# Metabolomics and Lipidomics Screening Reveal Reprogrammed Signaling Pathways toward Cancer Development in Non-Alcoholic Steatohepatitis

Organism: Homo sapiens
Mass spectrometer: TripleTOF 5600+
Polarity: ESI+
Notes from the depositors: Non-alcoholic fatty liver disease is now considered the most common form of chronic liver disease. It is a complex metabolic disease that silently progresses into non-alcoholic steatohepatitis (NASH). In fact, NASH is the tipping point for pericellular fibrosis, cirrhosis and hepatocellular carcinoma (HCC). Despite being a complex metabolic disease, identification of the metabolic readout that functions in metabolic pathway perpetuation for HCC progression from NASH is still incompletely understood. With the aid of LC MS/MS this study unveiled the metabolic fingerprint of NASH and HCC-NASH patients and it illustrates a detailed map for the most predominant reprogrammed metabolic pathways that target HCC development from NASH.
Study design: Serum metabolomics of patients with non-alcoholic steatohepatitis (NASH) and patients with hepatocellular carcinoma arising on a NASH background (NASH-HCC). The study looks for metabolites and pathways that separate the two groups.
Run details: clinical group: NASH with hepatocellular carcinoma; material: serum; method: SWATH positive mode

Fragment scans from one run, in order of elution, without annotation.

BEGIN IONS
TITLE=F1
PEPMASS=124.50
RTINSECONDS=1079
58.065 755
59.049 350
59.072 149
61.037 74
65.037 214
70.065 89
72.082 126
73.065 212
77.038 113
79.053 138
89.058 75
91.053 156
93.064 80
107.069 74
109.074 134
115.054 73
117.070 87
118.086 999
119.086 145
120.086 70
121.030 167
122.096 109
END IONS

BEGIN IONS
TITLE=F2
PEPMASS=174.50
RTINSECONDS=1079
77.036 182
89.057 164
91.053 162
105.069 195
107.048 180
123.115 147
129.065 140
130.064 156
135.043 512
135.104 231
149.022 410
149.118 151
151.103 152
158.094 137
158.153 999
159.155 179
161.097 142
162.121 185
163.034 263
163.124 249
165.109 143
170.098 162
END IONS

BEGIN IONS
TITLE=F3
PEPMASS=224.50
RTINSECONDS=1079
57.070 159
77.037 138
91.053 144
93.068 175
121.064 140
128.059 140
131.083 161
145.096 177
149.022 999
151.106 139
159.065 372
165.055 241
177.053 174
177.123 138
205.158 826
207.161 197
208.168 198
214.085 171
217.106 193
219.176 168
220.181 303
222.114 160
END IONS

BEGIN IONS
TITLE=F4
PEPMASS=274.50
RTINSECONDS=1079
57.070 26
67.054 19
81.070 21
95.085 21
121.028 28
149.024 999
150.027 107
151.026 28
151.111 17
161.097 20
201.048 28
205.086 96
219.177 20
221.123 26
239.150 17
251.202 17
253.131 17
253.218 28
255.175 30
256.302 82
270.319 168
271.322 26
END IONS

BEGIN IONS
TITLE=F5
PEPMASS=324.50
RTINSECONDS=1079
91.055 136
106.084 74
112.898 118
119.086 163
131.085 92
133.099 72
139.083 83
147.082 999
148.084 92
151.101 81
212.237 105
279.233 104
291.252 73
295.229 93
303.235 107
304.304 643
305.308 182
312.343 76
314.354 81
315.272 73
317.118 73
318.155 73
END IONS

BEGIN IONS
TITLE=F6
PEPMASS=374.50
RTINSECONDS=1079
147.076 496
148.077 262
149.023 999
167.032 243
195.127 344
219.104 239
267.000 251
295.228 226
321.252 281
339.267 235
349.270 278
353.244 248
354.239 272
355.070 547
356.067 249
357.219 305
363.254 226
363.310 333
365.283 244
367.256 350
371.107 739
371.229 245
END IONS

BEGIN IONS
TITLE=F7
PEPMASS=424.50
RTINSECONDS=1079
85.028 152
97.064 118
133.097 76
159.116 80
173.132 70
177.127 221
266.283 175
269.190 176
279.232 84
284.296 70
297.222 100
319.281 241
322.310 68
357.239 103
367.296 286
377.280 208
395.295 999
396.301 352
413.306 589
414.305 213
415.305 88
420.286 103
END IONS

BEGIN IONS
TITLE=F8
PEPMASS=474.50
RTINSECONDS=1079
86.095 149
104.105 972
105.109 82
124.999 211
166.061 109
184.072 999
339.288 366
340.291 85
341.014 97
363.310 238
380.340 89
401.264 212
429.086 77
429.338 172
431.315 114
445.119 102
447.339 216
453.294 83
462.299 166
463.305 128
465.353 86
469.271 112
END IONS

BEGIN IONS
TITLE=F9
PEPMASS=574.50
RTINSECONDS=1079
86.096 19
104.107 148
184.075 21
227.200 36
501.237 397
502.243 135
503.238 55
522.356 74
523.353 31
551.199 25
556.223 20
556.415 18
559.298 21
560.311 999
561.318 682
562.312 325
563.320 88
564.323 26
567.161 65
568.168 20
569.318 25
572.370 21
END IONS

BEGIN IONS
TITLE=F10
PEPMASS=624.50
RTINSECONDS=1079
221.083 144
227.201 255
355.072 380
356.072 199
357.067 139
501.239 140
544.339 343
560.314 999
561.315 347
562.318 128
602.318 127
610.181 589
611.185 292
612.187 285
613.179 155
615.437 137
616.175 474
617.177 220
618.282 138
619.482 129
621.365 398
622.369 247
END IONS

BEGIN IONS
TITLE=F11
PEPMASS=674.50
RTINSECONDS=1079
184.072 162
227.199 210
341.016 262
355.069 208
429.090 409
430.101 179
485.272 166
520.318 422
522.357 152
544.334 150
560.305 999
561.312 319
616.176 609
617.179 215
654.112 159
659.334 176
660.494 251
663.403 177
665.385 759
666.395 372
667.381 183
671.460 310
END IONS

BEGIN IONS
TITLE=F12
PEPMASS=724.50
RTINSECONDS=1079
184.074 717
501.239 164
504.339 103
520.319 227
560.308 999
561.314 294
562.308 116
701.358 103
701.555 164
702.543 160
703.569 765
704.522 840
705.527 295
707.512 100
708.173 100
709.414 578
710.412 217
711.441 108
715.496 188
717.386 122
718.398 147
720.432 156
END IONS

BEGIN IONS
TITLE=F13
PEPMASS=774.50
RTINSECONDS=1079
184.076 185
501.247 124
520.320 212
544.339 191
560.315 999
561.323 295
562.314 157
750.545 138
751.525 129
753.446 623
754.448 385
755.466 168
756.568 190
758.232 130
760.228 187
761.232 130
761.395 165
766.123 127
768.529 122
769.472 683
770.475 205
771.450 153
END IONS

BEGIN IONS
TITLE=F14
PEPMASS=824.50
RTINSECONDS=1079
371.103 124
501.237 135
504.344 286
518.285 127
520.314 445
522.345 246
544.336 383
545.345 127
560.312 999
561.312 296
562.319 139
804.570 502
805.581 207
808.559 109
811.560 114
813.535 155
813.670 113
814.498 204
819.396 111
819.493 134
820.582 387
821.559 218
END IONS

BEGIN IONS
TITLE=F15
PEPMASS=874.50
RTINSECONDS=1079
431.314 105
480.312 62
501.241 75
518.302 80
520.310 242
521.315 78
522.353 106
544.336 282
545.344 100
560.310 999
561.317 321
562.308 249
577.512 86
852.453 82
854.469 78
855.472 80
858.524 127
860.557 98
862.637 98
864.548 85
865.578 69
871.408 148
END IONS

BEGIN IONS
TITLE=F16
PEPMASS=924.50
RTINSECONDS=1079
480.319 131
482.365 153
502.326 73
503.207 92
504.338 381
505.345 104
518.308 164
519.180 94
520.311 499
521.317 112
522.354 272
544.335 267
545.340 115
560.312 999
561.315 326
562.308 169
908.477 124
910.546 71
912.366 86
917.045 89
917.980 119
918.538 143
END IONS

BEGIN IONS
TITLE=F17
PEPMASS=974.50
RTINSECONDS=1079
482.364 53
501.244 67
502.338 43
504.344 103
518.302 86
519.176 56
520.314 297
521.324 131
522.357 325
523.366 66
544.344 538
545.342 165
560.314 999
561.321 302
562.309 119
563.316 41
959.623 68
960.569 66
962.330 53
964.308 50
965.579 46
972.638 47
END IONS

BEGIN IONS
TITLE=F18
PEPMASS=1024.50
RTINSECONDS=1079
496.336 93
501.239 137
504.352 131
518.301 91
520.318 348
521.328 91
522.357 619
523.360 176
544.342 555
545.345 154
560.314 999
561.315 379
562.313 144
1001.685 197
1002.589 118
1002.707 91
1003.719 459
1004.703 277
1016.671 150
1017.696 134
1021.601 109
1022.664 105
END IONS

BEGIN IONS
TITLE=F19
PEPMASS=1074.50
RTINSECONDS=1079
501.251 64
518.318 65
520.317 164
521.316 50
544.340 288
545.340 97
560.314 999
561.319 319
562.311 132
1052.736 95
1055.651 133
1062.619 66
1064.478 64
1064.688 69
1065.687 387
1066.580 66
1066.682 257
1067.709 86
1068.646 60
1069.667 57
1070.678 117
1071.698 62
END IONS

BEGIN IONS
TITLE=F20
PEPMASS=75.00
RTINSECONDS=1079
51.024 43
52.030 17
53.002 70
53.039 40
54.040 18
55.053 36
57.056 18
58.032 14
58.065 38
59.049 999
60.051 109
60.079 103
61.031 94
65.036 29
67.053 39
69.045 176
70.065 197
72.045 41
72.080 139
END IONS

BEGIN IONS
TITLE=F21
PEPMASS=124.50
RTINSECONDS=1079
55.054 108
56.048 74
58.064 660
59.048 398
59.070 258
65.037 222
69.067 100
70.062 69
72.080 242
73.064 226
77.036 182
79.054 74
84.077 106
91.052 170
93.058 143
103.052 97
108.076 107
109.008 112
118.085 999
119.088 141
121.028 214
122.096 151
END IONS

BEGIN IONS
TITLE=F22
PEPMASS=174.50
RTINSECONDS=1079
69.069 122
73.063 108
93.071 125
102.091 188
107.085 97
115.061 122
121.030 97
128.064 103
131.088 104
135.044 361
135.105 119
149.023 400
149.118 100
151.117 133
153.083 105
157.088 102
158.098 109
158.154 999
162.112 209
163.117 139
170.095 115
171.152 99
END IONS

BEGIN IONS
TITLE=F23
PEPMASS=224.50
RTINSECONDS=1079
57.069 174
69.069 194
77.037 240
81.070 180
93.069 264
149.024 815
153.088 213
155.069 200
157.096 173
159.063 476
173.085 205
177.055 225
177.123 242
179.136 249
189.156 201
205.158 999
206.165 212
207.159 199
217.107 269
219.175 206
220.184 553
222.116 374
END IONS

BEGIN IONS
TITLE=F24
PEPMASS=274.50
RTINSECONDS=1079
57.069 40
67.055 34
81.070 41
95.086 25
105.070 26
121.027 26
133.097 29
149.024 999
150.027 107
201.047 37
205.089 60
221.117 26
247.237 26
251.192 21
253.215 30
254.233 23
256.300 101
257.306 26
259.214 25
269.240 24
270.315 174
271.323 26
END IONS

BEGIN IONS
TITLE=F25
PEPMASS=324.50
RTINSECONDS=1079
91.053 100
112.896 107
119.084 132
147.079 999
148.082 105
165.090 91
199.166 84
212.236 131
279.229 100
281.210 87
285.205 94
293.214 86
301.218 107
303.169 84
304.298 656
305.299 121
307.246 137
312.325 122
315.209 96
316.283 166
317.114 140
321.246 87
END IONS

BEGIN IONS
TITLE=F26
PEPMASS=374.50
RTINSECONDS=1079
129.055 294
147.075 315
149.022 999
167.031 240
231.166 164
279.225 204
303.228 271
341.089 252
345.238 165
353.239 188
354.240 189
355.071 315
355.304 180
359.327 175
363.312 297
365.161 177
365.286 184
366.292 241
367.225 212
371.111 279
371.250 257
371.312 257
END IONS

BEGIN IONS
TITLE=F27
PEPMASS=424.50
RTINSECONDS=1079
85.028 97
97.064 104
133.091 87
173.131 72
177.127 183
185.116 129
266.282 186
269.189 166
279.231 98
284.293 69
297.220 105
319.286 174
367.299 261
368.301 79
377.285 230
378.292 66
395.295 999
396.299 315
411.331 98
413.306 496
414.311 181
420.295 80
END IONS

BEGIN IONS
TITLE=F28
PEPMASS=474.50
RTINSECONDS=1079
86.095 168
104.105 879
105.108 92
124.998 278
166.060 138
181.024 120
184.072 999
185.073 108
240.097 144
339.288 360
340.289 105
341.016 107
363.308 335
401.263 214
429.337 148
431.311 127
445.118 82
447.345 174
462.294 157
463.312 93
465.361 106
469.276 113
END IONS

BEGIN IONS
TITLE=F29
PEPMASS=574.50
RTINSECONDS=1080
86.095 27
104.106 205
184.072 24
227.200 25
501.236 511
502.241 177
503.238 85
504.237 20
520.314 23
522.357 72
523.364 24
551.193 23
559.296 22
560.309 999
561.315 734
562.314 434
563.316 122
564.322 23
567.163 68
567.320 20
570.352 20
572.373 20
END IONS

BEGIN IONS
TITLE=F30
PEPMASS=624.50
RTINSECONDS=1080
221.080 102
227.200 207
355.072 376
356.073 158
501.240 124
520.319 133
544.334 320
560.310 999
561.316 291
562.312 133
601.430 112
602.286 95
609.292 99
610.186 480
611.179 261
612.191 210
616.176 321
617.178 100
618.277 146
619.306 114
621.358 358
622.363 134
END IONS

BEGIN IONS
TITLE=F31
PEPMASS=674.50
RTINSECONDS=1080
184.071 216
227.198 161
429.087 225
501.238 164
520.317 349
544.338 241
545.333 140
560.306 999
561.327 169
562.309 169
616.174 289
651.404 262
654.145 134
655.327 143
658.484 144
660.485 184
662.451 135
663.445 155
665.390 686
666.387 296
667.385 266
671.452 262
END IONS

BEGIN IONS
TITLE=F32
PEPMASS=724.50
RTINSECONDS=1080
184.074 709
501.241 177
520.318 154
560.317 929
561.314 298
562.318 156
701.560 147
703.467 136
703.578 609
704.539 999
705.524 285
706.524 148
708.183 101
709.204 101
709.418 668
710.174 101
710.417 296
711.414 163
713.428 101
715.502 156
717.461 109
721.310 93
END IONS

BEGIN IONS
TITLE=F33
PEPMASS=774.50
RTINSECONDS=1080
184.074 152
431.320 132
501.233 193
518.315 137
520.321 384
544.344 169
545.338 192
560.316 999
561.315 431
562.314 216
751.470 141
753.448 672
754.460 283
755.460 146
756.539 208
757.546 132
758.217 152
759.209 199
760.206 147
769.152 255
769.475 878
770.478 306
END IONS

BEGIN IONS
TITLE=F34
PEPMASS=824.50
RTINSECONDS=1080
371.109 127
504.332 116
518.297 147
520.315 236
521.318 118
522.350 121
544.338 333
560.309 999
561.308 254
562.312 148
801.413 97
803.535 104
804.563 278
805.560 208
806.579 135
810.541 138
812.552 104
813.491 255
814.504 145
815.502 169
818.491 209
820.569 204
END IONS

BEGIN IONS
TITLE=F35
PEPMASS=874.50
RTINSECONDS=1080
431.322 84
501.237 110
518.294 69
520.312 136
521.319 79
544.333 292
545.341 88
560.309 999
561.314 330
562.308 103
565.523 59
577.520 68
579.537 73
850.508 72
853.493 108
854.522 61
857.510 68
858.550 80
864.601 68
867.491 64
870.520 64
871.417 109
END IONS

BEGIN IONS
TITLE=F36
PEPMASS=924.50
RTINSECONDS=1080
501.227 81
502.328 85
504.342 282
505.351 73
518.300 203
519.169 121
519.313 63
520.313 316
521.317 89
544.331 326
545.336 62
560.308 999
561.311 347
562.307 138
901.337 94
901.551 100
908.481 94
910.541 74
911.510 68
913.980 86
919.537 103
922.010 86
END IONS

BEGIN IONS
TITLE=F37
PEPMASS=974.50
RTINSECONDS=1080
480.343 32
501.238 37
502.320 32
504.340 127
518.305 76
519.186 57
520.315 279
521.197 33
521.320 85
522.360 294
523.358 76
544.342 522
545.343 173
546.342 49
560.312 999
561.316 389
562.314 126
563.318 47
959.521 39
961.701 44
963.701 44
972.639 85
END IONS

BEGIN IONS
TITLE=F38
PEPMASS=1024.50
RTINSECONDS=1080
482.360 62
504.343 61
518.309 81
520.314 233
522.361 352
523.366 111
544.339 402
545.346 115
560.314 999
561.316 305
562.314 140
1001.700 246
1002.579 94
1002.706 144
1003.711 528
1004.714 266
1005.727 88
1013.607 77
1014.627 86
1016.673 106
1017.707 121
1018.702 83
END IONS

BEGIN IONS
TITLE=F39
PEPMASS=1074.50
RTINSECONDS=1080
501.235 51
518.312 66
520.318 185
522.349 96
544.338 302
545.345 105
560.314 999
561.314 330
562.312 120
1050.620 51
1052.591 74
1053.688 55
1054.347 47
1060.680 94
1061.707 50
1062.584 56
1063.525 44
1065.695 535
1066.689 350
1067.705 173
1068.691 80
1072.617 48
END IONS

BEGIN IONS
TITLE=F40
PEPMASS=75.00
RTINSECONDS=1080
50.012 18
51.023 44
53.002 186
53.039 45
57.033 27
58.867 65
59.050 999
60.046 67
60.081 68
61.030 116
65.036 62
69.046 161
70.065 77
72.046 17
72.078 17
73.062 26
END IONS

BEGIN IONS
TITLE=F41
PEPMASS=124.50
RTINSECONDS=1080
55.053 146
57.067 102
58.065 604
59.048 327
59.072 175
65.038 238
69.070 73
72.081 79
73.063 229
77.038 174
79.053 131
89.054 107
91.053 126
93.033 122
106.065 100
108.082 118
109.009 122
109.067 101
118.084 999
119.087 217
121.029 157
122.094 74
END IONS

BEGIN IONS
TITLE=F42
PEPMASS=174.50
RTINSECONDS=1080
59.049 152
73.065 151
93.067 150
105.069 203
107.050 160
117.064 154
119.087 159
131.086 137
133.067 223
135.046 324
135.102 150
136.053 140
149.025 685
152.148 116
154.078 117
155.095 128
156.090 200
158.094 223
158.154 999
162.119 241
163.041 197
170.100 179
END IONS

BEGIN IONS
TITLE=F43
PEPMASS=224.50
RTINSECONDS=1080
57.071 209
77.040 187
91.055 318
93.071 196
95.083 244
121.029 234
141.003 190
145.103 206
149.024 999
150.029 168
158.030 158
159.068 312
161.100 188
165.064 288
177.057 228
205.158 858
206.165 148
207.171 317
209.154 164
217.107 179
219.173 197
220.185 353
END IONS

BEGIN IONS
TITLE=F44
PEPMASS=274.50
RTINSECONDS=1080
57.069 38
67.054 35
81.070 39
95.085 29
105.070 18
119.086 20
121.028 20
133.100 26
137.135 19
149.023 999
150.026 93
177.121 22
201.047 32
205.086 48
221.121 26
253.218 29
256.300 107
257.300 19
263.157 27
269.203 21
270.315 138
271.318 25
END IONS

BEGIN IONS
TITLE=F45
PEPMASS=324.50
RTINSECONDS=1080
91.054 115
106.087 93
112.896 93
119.086 105
143.084 88
145.099 88
147.081 999
148.084 125
212.240 87
255.233 137
279.227 101
301.225 116
303.230 111
304.301 749
305.303 209
306.297 88
307.250 100
316.286 317
317.119 108
318.292 93
319.234 129
321.240 148
END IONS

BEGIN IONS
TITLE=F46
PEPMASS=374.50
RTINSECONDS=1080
129.055 212
147.077 255
149.022 999
249.198 159
267.000 172
273.222 155
279.235 158
297.259 199
303.226 259
319.218 242
321.244 194
353.232 190
353.303 152
354.243 280
355.068 504
355.239 204
356.069 165
363.175 218
363.302 445
371.105 228
371.312 254
372.329 183
END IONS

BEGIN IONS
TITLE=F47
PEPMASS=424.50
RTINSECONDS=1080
85.028 143
97.063 157
133.097 102
177.127 212
229.160 70
266.284 220
269.187 144
279.231 97
284.294 100
297.222 88
319.284 144
357.240 84
367.296 287
368.298 86
377.280 289
395.293 999
396.296 398
397.299 83
413.303 563
414.307 223
415.309 74
420.289 91
END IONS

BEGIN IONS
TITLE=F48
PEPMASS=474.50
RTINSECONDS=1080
86.097 183
104.107 877
105.111 81
125.000 289
166.062 168
181.027 156
184.073 999
185.075 106
240.100 211
339.289 291
340.290 77
341.018 101
363.311 313
364.311 69
380.336 85
401.266 245
429.090 69
429.330 156
445.121 86
447.345 160
462.297 135
464.353 78
END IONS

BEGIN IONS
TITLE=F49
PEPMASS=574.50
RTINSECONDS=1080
86.095 27
104.105 174
184.072 39
227.200 29
501.235 535
502.240 203
503.238 85
504.237 21
520.313 26
522.356 102
523.352 32
556.216 15
556.398 15
559.299 16
560.307 999
561.314 733
562.312 355
563.315 108
567.162 41
568.163 16
570.352 17
572.364 20
END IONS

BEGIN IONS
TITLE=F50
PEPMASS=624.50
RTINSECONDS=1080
221.085 130
227.201 246
355.067 311
356.075 130
485.267 113
501.233 211
520.319 136
522.351 128
544.337 399
560.313 999
561.313 427
562.317 153
600.427 128
606.372 136
610.182 497
611.186 356
612.180 187
613.177 140
616.169 309
617.170 167
618.268 159
621.364 317
END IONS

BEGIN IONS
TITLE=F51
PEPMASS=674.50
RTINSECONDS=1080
184.072 211
227.202 176
355.072 160
429.092 281
430.089 138
501.236 233
518.295 148
520.322 275
544.344 233
560.312 999
561.323 359
616.179 304
617.186 182
652.424 137
653.383 137
654.150 154
660.497 193
665.389 683
666.397 294
667.396 245
671.452 228
672.151 152
END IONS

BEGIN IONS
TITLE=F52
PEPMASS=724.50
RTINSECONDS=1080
184.074 604
227.201 93
501.235 161
502.238 112
518.294 170
520.314 156
521.320 94
560.313 999
561.317 283
562.319 140
701.567 265
703.577 620
704.519 758
705.527 222
708.172 160
709.409 667
710.407 348
710.487 103
711.434 89
714.201 100
715.474 141
716.492 124
END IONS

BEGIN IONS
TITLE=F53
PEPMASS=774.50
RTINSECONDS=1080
431.312 140
501.237 171
520.314 178
544.333 194
560.311 999
561.312 301
562.320 181
751.462 149
751.560 137
752.637 133
753.440 404
754.443 287
755.418 157
756.570 153
758.224 150
759.226 121
760.233 162
762.224 125
764.409 161
768.140 154
769.466 497
770.470 232
END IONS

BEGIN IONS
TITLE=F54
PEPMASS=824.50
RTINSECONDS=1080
501.239 138
504.340 187
518.300 275
519.172 83
519.311 88
520.314 337
521.319 110
522.351 139
544.332 428
545.337 144
546.353 101
560.310 999
561.308 424
562.312 174
802.618 110
803.529 150
804.545 470
805.558 136
806.546 120
813.494 166
820.564 226
821.557 102
END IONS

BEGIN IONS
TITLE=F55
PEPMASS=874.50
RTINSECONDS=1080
431.320 79
501.237 121
518.304 80
520.320 146
522.334 87
544.342 327
545.345 104
560.315 999
561.321 291
562.320 146
577.521 89
850.788 94
851.096 61
854.521 71
857.536 85
859.520 63
861.595 101
862.636 67
864.602 58
865.563 62
871.413 100
872.438 67
END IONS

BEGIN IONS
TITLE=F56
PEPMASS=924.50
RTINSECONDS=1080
480.346 82
481.342 75
482.366 125
501.247 87
502.331 93
503.348 58
504.345 175
505.347 56
518.302 285
519.185 119
519.324 71
520.318 284
521.314 119
522.356 179
523.372 52
544.337 248
545.347 107
560.315 999
561.313 337
562.313 155
563.322 54
922.009 51
END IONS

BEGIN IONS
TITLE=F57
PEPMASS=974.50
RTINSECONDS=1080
480.342 42
482.366 43
502.328 54
504.344 117
518.306 106
520.316 240
521.324 82
522.358 256
523.363 83
544.340 439
545.340 130
546.354 46
560.314 999
561.316 295
562.312 137
958.569 45
959.583 48
959.674 43
961.700 96
963.719 60
971.915 50
972.661 91
END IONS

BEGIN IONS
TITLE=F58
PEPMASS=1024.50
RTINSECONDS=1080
482.364 51
504.344 56
518.296 114
520.319 209
521.312 56
522.355 422
523.360 138
544.335 347
545.335 129
560.312 999
561.315 317
562.306 143
1001.689 363
1002.572 84
1002.703 188
1003.709 484
1004.708 270
1005.730 90
1016.680 79
1017.687 126
1018.683 102
1019.592 55
END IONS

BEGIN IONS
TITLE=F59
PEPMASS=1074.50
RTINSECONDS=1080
501.236 56
504.339 55
518.300 90
520.312 172
522.355 87
523.355 58
544.335 331
545.338 131
560.310 999
561.314 333
562.306 111
1052.683 56
1054.569 48
1060.706 46
1063.886 46
1065.690 699
1066.694 500
1067.691 203
1068.700 94
1069.722 53
1070.575 58
1070.719 51
END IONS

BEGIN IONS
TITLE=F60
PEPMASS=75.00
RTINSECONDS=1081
50.009 38
53.001 133
53.038 70
54.006 16
55.051 52
56.051 62
58.029 53
58.064 25
58.992 26
59.048 999
60.046 79
60.080 83
61.027 80
61.040 75
65.037 22
69.044 156
70.064 99
72.043 64
72.077 36
73.062 69
END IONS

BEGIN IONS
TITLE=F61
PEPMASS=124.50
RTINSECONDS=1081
58.064 542
59.049 245
59.071 148
61.027 54
65.037 188
72.080 123
73.064 130
77.038 107
79.053 71
91.052 120
93.060 99
103.052 81
107.075 63
108.076 63
109.087 102
114.093 119
115.055 62
118.086 999
119.086 198
121.026 130
121.084 50
122.098 72
END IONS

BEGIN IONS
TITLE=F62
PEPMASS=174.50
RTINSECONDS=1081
65.040 114
93.069 144
102.092 186
105.070 212
107.050 119
115.052 115
127.059 146
130.066 121
131.079 179
133.070 128
135.045 394
135.107 222
141.074 190
149.024 420
150.027 154
155.072 114
157.084 125
158.096 127
158.156 999
159.158 170
162.112 146
163.041 132
END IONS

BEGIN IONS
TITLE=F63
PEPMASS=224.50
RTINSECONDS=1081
57.069 185
93.070 272
95.084 179
121.065 155
133.099 171
140.999 155
145.101 300
149.021 999
158.027 155
159.064 369
165.053 245
173.082 185
177.054 244
193.158 186
205.156 820
206.161 279
214.083 155
217.101 214
217.161 171
218.114 166
219.169 245
220.185 241
END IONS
